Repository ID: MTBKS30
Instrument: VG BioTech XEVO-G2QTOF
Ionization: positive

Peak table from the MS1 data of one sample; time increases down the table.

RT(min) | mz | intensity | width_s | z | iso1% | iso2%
12.27 | 429.246 | 1.6e2 | 8 | - | - | -
12.27 | 526.326 | 1.4e2 | 5 | - | - | -
12.28 | 226.183 | 4.5e2 | 4 | - | - | -
12.28 | 354.403 | 2.4e2 | 9 | 1 | 25 | -
12.28 | 102.073 | 1.8e2 | 14 | - | - | -
12.29 | 240.156 | 5.1e2 | 8 | - | - | -
12.29 | 198.151 | 1.6e2 | 8 | - | - | -
12.32 | 111.019 | 3.7e2 | 4 | - | - | -
12.32 | 354.416 | 2.0e2 | 11 | - | - | -
12.32 | 112.018 | 1.4e2 | 4 | - | - | -
12.32 | 403.117 | 1.2e2 | 4 | - | - | -
12.33 | 182.191 | 2.0e2 | 7 | - | - | -
12.33 | 184.987 | 1.6e2 | 6 | - | - | -
12.34 | 565.158 | 2.3e2 | 9 | - | - | -
12.34 | 338.338 | 1.7e2 | 7 | - | - | -
12.35 | 200.165 | 4.0e2 | 15 | - | - | -
12.35 | 809.550 | 1.2e2 | 6 | - | - | -
12.36 | 353.205 | 1.6e2 | 6 | - | - | -
12.36 | 235.135 | 1.2e2 | 8 | - | - | -
12.36 | 203.185 | 1.2e2 | 7 | - | - | -
12.37 | 349.178 | 4.6e2 | 22 | - | - | -
12.37 | 154.122 | 1.4e2 | 13 | - | - | -
12.37 | 273.170 | 1.3e2 | 6 | - | - | -
12.38 | 367.198 | 2.2e2 | 6 | - | - | -
12.39 | 235.182 | 2.6e2 | 9 | - | - | -
12.39 | 365.163 | 1.7e2 | 4 | - | - | -
12.41 | 231.098 | 2.7e2 | 6 | - | - | -
12.41 | 139.914 | 1.3e2 | 5 | - | - | -
12.42 | 536.175 | 2.5e2 | 7 | - | - | -
12.42 | 541.230 | 2.0e2 | 5 | - | - | -
12.42 | 337.218 | 1.5e2 | 7 | - | - | -
12.43 | 558.094 | 5.9e2 | 5 | - | - | -
12.43 | 289.140 | 5.0e2 | 20 | - | - | -
12.43 | 536.165 | 3.4e2 | 5 | - | - | -
12.43 | 363.160 | 2.2e2 | 4 | - | - | -
12.43 | 191.962 | 1.8e2 | 7 | - | - | -
12.43 | 560.091 | 1.7e2 | 7 | - | - | -
12.43 | 130.122 | 1.4e2 | 9 | - | - | -
12.43 | 88.075 | 1.2e2 | 7 | - | - | -
12.43 | 284.332 | 1.2e2 | 6 | - | - | -
12.46 | 367.187 | 3.7e2 | 12 | - | - | -
12.46 | 111.020 | 3.7e2 | 4 | - | - | -
12.46 | 143.125 | 3.2e2 | 10 | - | - | -
12.46 | 100.076 | 3.0e2 | 9 | - | - | -
12.46 | 428.999 | 2.4e2 | 8 | - | - | -
12.46 | 569.367 | 2.1e2 | 9 | 1 | 56 | -
12.46 | 536.148 | 1.5e2 | 10 | - | - | -
12.46 | 350.186 | 1.2e2 | 6 | - | - | -
12.47 | 558.101 | 4.1e2 | 10 | - | - | -
12.47 | 559.098 | 3.9e2 | 9 | - | - | -
12.47 | 569.355 | 3.1e2 | 6 | - | - | -
12.47 | 560.083 | 1.4e2 | 7 | - | - | -
12.48 | 335.198 | 5.4e2 | 29 | - | - | -
12.48 | 351.190 | 3.2e2 | 9 | - | - | -
12.48 | 365.177 | 2.0e2 | 5 | - | - | -
12.48 | 136.019 | 2.0e2 | 9 | - | - | -
12.48 | 242.282 | 1.2e2 | 7 | - | - | -
12.49 | 559.087 | 4.4e2 | 7 | - | - | -
12.49 | 525.221 | 4.0e2 | 2 | - | - | -
12.49 | 558.081 | 2.0e2 | 5 | - | - | -
12.49 | 135.080 | 1.6e2 | 15 | - | - | -
12.49 | 279.096 | 1.4e2 | 4 | - | - | -
12.49 | 541.218 | 1.2e2 | 2 | - | - | -
12.50 | 235.177 | 2.3e2 | 7 | - | - | -
12.50 | 538.161 | 1.6e2 | 4 | 1 | 26 | -
12.51 | 158.118 | 6.3e2 | 20 | - | - | -
12.51 | 363.153 | 2.2e2 | 18 | - | - | -
12.51 | 212.126 | 1.4e2 | 5 | - | - | -
12.52 | 354.410 | 3.1e2 | 10 | - | - | -
12.52 | 525.232 | 3.0e2 | 10 | - | - | -
12.54 | 170.097 | 2.1e2 | 17 | - | - | -
12.54 | 100.078 | 1.3e2 | 9 | - | - | -
12.55 | 335.204 | 3.9e2 | 14 | - | - | -
12.55 | 125.078 | 1.3e2 | 6 | - | - | -
12.56 | 153.139 | 5.0e2 | 41 | - | - | -
12.56 | 182.190 | 2.6e2 | 8 | - | - | -
12.56 | 536.173 | 1.7e2 | 4 | - | - | -
12.56 | 336.195 | 1.3e2 | 9 | - | - | -
12.57 | 146.980 | 7.1e2 | 9 | - | - | -
12.57 | 200.164 | 5.6e2 | 7 | - | - | -
12.57 | 130.157 | 4.2e2 | 7 | - | - | -
12.57 | 335.191 | 2.2e2 | 7 | - | - | -
12.57 | 525.249 | 1.6e2 | 4 | - | - | -
12.57 | 122.925 | 1.5e2 | 21 | - | - | -
12.57 | 425.156 | 1.4e2 | 7 | - | - | -
12.60 | 254.153 | 4.2e2 | 6 | - | - | -
12.60 | 349.181 | 3.3e2 | 6 | - | - | -
12.60 | 401.209 | 1.9e2 | 5 | - | - | -
12.60 | 541.222 | 1.3e2 | 13 | - | - | -
12.61 | 112.087 | 6.6e2 | 8 | - | - | -
12.61 | 153.135 | 5.1e2 | 7 | 1 | 15 | -
12.61 | 189.961 | 2.1e2 | 9 | - | - | -
12.63 | 240.159 | 6.9e2 | 25 | - | - | -
12.63 | 202.180 | 5.4e2 | 14 | 1 | 19 | -
12.63 | 210.152 | 2.1e2 | 6 | - | - | -
12.63 | 184.986 | 1.4e2 | 12 | - | - | -
12.63 | 103.955 | 1.4e2 | 8 | - | - | -
12.64 | 349.174 | 3.8e2 | 15 | - | - | -
12.64 | 236.143 | 2.9e2 | 7 | - | - | -
12.64 | 212.129 | 1.7e2 | 8 | - | - | -
12.64 | 136.023 | 1.6e2 | 10 | - | - | -
12.64 | 233.081 | 1.5e2 | 12 | - | - | -
12.64 | 227.182 | 1.2e2 | 5 | - | - | -
12.65 | 321.128 | 1.6e2 | 4 | - | - | -
12.66 | 236.146 | 3.4e2 | 4 | - | - | -
12.66 | 198.153 | 1.8e2 | 18 | - | - | -
12.66 | 122.922 | 1.4e2 | 4 | - | - | -
12.66 | 184.132 | 1.4e2 | 8 | - | - | -
12.66 | 413.168 | 1.3e2 | 4 | - | - | -
12.67 | 245.119 | 4.5e2 | 6 | - | - | -
12.67 | 254.158 | 3.4e2 | 11 | - | - | -
12.67 | 130.122 | 1.4e2 | 10 | - | - | -
12.67 | 281.293 | 1.3e2 | 7 | - | - | -
12.67 | 140.105 | 1.3e2 | 9 | - | - | -
12.68 | 240.162 | 6.0e2 | 8 | - | - | -
12.69 | 130.162 | 2.3e2 | 7 | - | - | -
12.69 | 369.207 | 1.6e2 | 5 | - | - | -
12.69 | 415.190 | 1.4e2 | 12 | - | - | -
12.69 | 227.189 | 1.3e2 | 8 | - | - | -
12.70 | 70.065 | 2.7e2 | 7 | - | - | -
12.73 | 233.076 | 1.9e2 | 4 | - | - | -
12.73 | 251.192 | 1.4e2 | 5 | - | - | -
12.73 | 403.105 | 1.3e2 | 6 | - | - | -
12.73 | 527.234 | 1.2e2 | 5 | - | - | -
12.74 | 351.198 | 3.8e2 | 5 | - | - | -
12.74 | 363.162 | 2.1e2 | 7 | - | - | -
12.74 | 251.180 | 1.2e2 | 7 | - | - | -
12.75 | 124.086 | 6.3e2 | 41 | - | - | -
12.75 | 139.915 | 1.5e2 | 5 | - | - | -
12.77 | 121.065 | 3.6e2 | 7 | - | - | -
12.79 | 148.060 | 6.5e2 | 6 | - | - | -
12.79 | 84.080 | 6.5e2 | 5 | - | - | -
12.79 | 224.989 | 4.7e2 | 4 | - | - | -
12.79 | 143.981 | 4.4e2 | 4 | - | - | -
12.79 | 113.518 | 2.7e2 | 4 | - | - | -
12.79 | 183.963 | 2.7e2 | 6 | - | - | -
12.79 | 202.992 | 1.9e2 | 3 | - | - | -
12.81 | 167.012 | 7.1e2 | 2 | - | - | -
12.81 | 158.986 | 5.4e2 | 4 | - | - | -
12.81 | 141.960 | 5.3e2 | 2 | - | - | -
12.81 | 154.967 | 4.5e2 | 5 | - | - | -
12.81 | 178.988 | 4.4e2 | 5 | - | - | -
12.81 | 109.521 | 4.3e2 | 4 | - | - | -
12.81 | 114.016 | 4.2e2 | 4 | - | - | -
12.81 | 201.973 | 3.6e2 | 4 | - | - | -
12.81 | 160.983 | 3.4e2 | 4 | - | - | -
12.81 | 99.512 | 3.2e2 | 5 | - | - | -
12.81 | 180.004 | 2.6e2 | 5 | - | - | -
12.81 | 153.958 | 2.3e2 | 5 | - | - | -
12.81 | 98.960 | 2.3e2 | 4 | - | - | -
12.81 | 91.003 | 1.9e2 | 5 | - | - | -
12.81 | 330.889 | 1.4e2 | 6 | - | - | -
12.81 | 89.009 | 1.2e2 | 5 | - | - | -
12.82 | 102.032 | 2.9e2 | 4 | - | - | -
12.82 | 81.521 | 1.6e2 | 4 | - | - | -
12.83 | 195.992 | 6.6e2 | 6 | - | - | -
12.83 | 258.916 | 1.4e2 | 4 | - | - | -
12.86 | 169.085 | 3.1e2 | 7 | - | - | -
12.86 | 124.954 | 1.4e2 | 4 | - | - | -
12.87 | 167.999 | 6.3e2 | 5 | - | - | -
12.87 | 178.991 | 4.8e2 | 4 | - | - | -
12.87 | 158.001 | 3.5e2 | 3 | - | - | -
12.87 | 140.950 | 3.3e2 | 4 | - | - | -
12.87 | 186.954 | 1.6e2 | 5 | - | - | -
12.87 | 150.988 | 1.4e2 | 3 | - | - | -
12.88 | 126.971 | 6.9e2 | 13 | - | - | -
12.88 | 165.981 | 6.9e2 | 5 | - | - | -
12.88 | 183.971 | 1.4e2 | 4 | - | - | -
12.88 | 200.969 | 1.7e2 | 5 | - | - | -
12.88 | 171.997 | 1.3e2 | 2 | - | - | -
12.89 | 176.953 | 5.2e2 | 1 | - | - | -
12.89 | 170.963 | 1.6e2 | 3 | - | - | -
12.90 | 113.963 | 2.3e2 | 6 | - | - | -
12.90 | 131.927 | 1.2e2 | 2 | - | - | -
12.90 | 142.120 | 1.3e2 | 2 | - | - | -
12.91 | 256.916 | 6.5e2 | 3 | 1 | 24 | 36
12.91 | 284.911 | 4.9e2 | 3 | - | - | -
12.91 | 160.979 | 2.4e2 | 1 | - | - | -
12.91 | 167.997 | 3.7e2 | 3 | - | - | -
12.91 | 249.916 | 3.1e2 | 2 | - | - | -
12.91 | 341.806 | 2.4e2 | 2 | - | - | -
12.91 | 253.902 | 1.5e2 | 1 | - | - | -
12.91 | 146.979 | 1.4e2 | 3 | - | - | -
12.91 | 202.951 | 1.4e2 | 2 | - | - | -
12.92 | 125.964 | 1.6e2 | 10 | - | - | -
12.92 | 354.842 | 4.3e2 | 1 | - | - | -
12.92 | 160.983 | 3.1e2 | 2 | - | - | -
12.92 | 249.912 | 3.1e2 | 3 | - | - | -
12.92 | 199.979 | 1.5e2 | 3 | - | - | -
12.92 | 161.982 | 1.2e2 | 2 | - | - | -
12.92 | 353.838 | 2.5e2 | 1 | - | - | -
12.92 | 258.887 | 2.4e2 | 4 | - | - | -
12.92 | 285.916 | 2.2e2 | 2 | - | - | -
12.92 | 356.841 | 2.0e2 | 2 | - | - | -
12.92 | 149.934 | 1.3e2 | 1 | - | - | -
12.93 | 250.909 | 2.0e2 | 1 | - | - | -
12.93 | 166.983 | 1.8e2 | 2 | - | - | -
12.93 | 186.952 | 3.0e2 | 3 | - | - | -
12.93 | 188.958 | 2.5e2 | 3 | - | - | -
12.93 | 213.884 | 1.4e2 | 7 | - | - | -
